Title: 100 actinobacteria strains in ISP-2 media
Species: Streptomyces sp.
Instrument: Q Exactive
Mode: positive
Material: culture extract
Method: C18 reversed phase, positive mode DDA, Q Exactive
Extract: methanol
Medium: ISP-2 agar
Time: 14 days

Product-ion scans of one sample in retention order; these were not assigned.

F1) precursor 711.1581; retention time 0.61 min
287.0735: 9
461.1264: 100
462.1298: 11
479.1368: 7
505.1163: 75
506.1194: 10
523.1268: 9
625.1587: 7
667.1689: 15
711.1589: 54

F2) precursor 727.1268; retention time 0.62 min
158.9965: 10
273.0279: 11
291.0386: 33
314.0546: 20
333.0492: 100
345.0493: 29
381.0705: 9
387.0595: 28
435.0808: 14
477.1006: 47
495.1034: 13
521.0903: 68
539.0937: 41
727.1329: 23

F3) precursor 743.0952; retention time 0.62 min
246.9900: 83
270.9898: 94
277.0006: 60
289.0003: 73
307.0110: 23
319.0110: 55
337.0215: 100
360.0386: 25
361.0211: 39
375.0003: 37
379.0325: 31
451.0530: 32
469.0637: 41
555.0640: 91

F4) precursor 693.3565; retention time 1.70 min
114.0550: 5
145.0971: 53
159.1128: 100
160.1160: 5
288.1552: 4
290.1346: 15
321.1767: 50
322.1797: 4
345.1923: 16
373.1870: 24
507.2553: 5
693.3571: 15

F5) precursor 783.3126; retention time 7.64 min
399.0512: 68
400.0542: 7
427.0461: 15
445.0567: 100
446.0594: 12
783.3136: 22

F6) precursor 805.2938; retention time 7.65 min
113.0595: 2
123.0417: 3
123.0803: 2
345.2520: 8
361.2462: 10
363.2618: 2
364.0114: 2
405.0374: 2
423.0476: 2
439.0439: 3
450.0349: 2
467.0388: 34
468.0412: 5
805.2954: 100

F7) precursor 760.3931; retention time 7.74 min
100.0757: 21
129.1022: 100
155.0815: 23
188.0739: 16
195.1742: 7
305.2586: 17
323.2692: 62
324.2726: 6
332.1240: 11
341.2800: 10
350.1345: 5
438.1326: 8

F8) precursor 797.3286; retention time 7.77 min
413.0666: 72
414.0695: 7
441.0614: 14
459.0720: 100
460.0749: 11
797.3289: 23

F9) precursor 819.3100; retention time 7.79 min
113.0597: 2
123.0417: 2
123.0804: 2
283.0190: 3
345.2518: 5
359.2677: 2
361.2461: 9
364.0116: 2
375.2628: 2
419.0544: 2
467.0388: 7
481.0543: 28
482.0574: 4
819.3108: 100

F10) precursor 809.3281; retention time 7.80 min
399.0512: 71
400.0542: 8
427.0461: 15
445.0567: 100
446.0594: 12
809.3288: 22

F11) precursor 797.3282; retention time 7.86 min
399.0511: 62
400.0537: 6
413.0666: 19
427.0461: 16
445.0565: 100
446.0595: 10
459.0721: 23
537.4878: 8
797.3289: 30

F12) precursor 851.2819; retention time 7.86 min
123.0415: 2
123.0804: 2
345.2513: 5
361.2460: 6
363.0274: 2
363.2623: 2
380.0296: 3
404.0302: 1
408.0253: 3
513.0262: 21
514.0288: 2
591.5362: 3
842.4768: 1
851.2827: 100
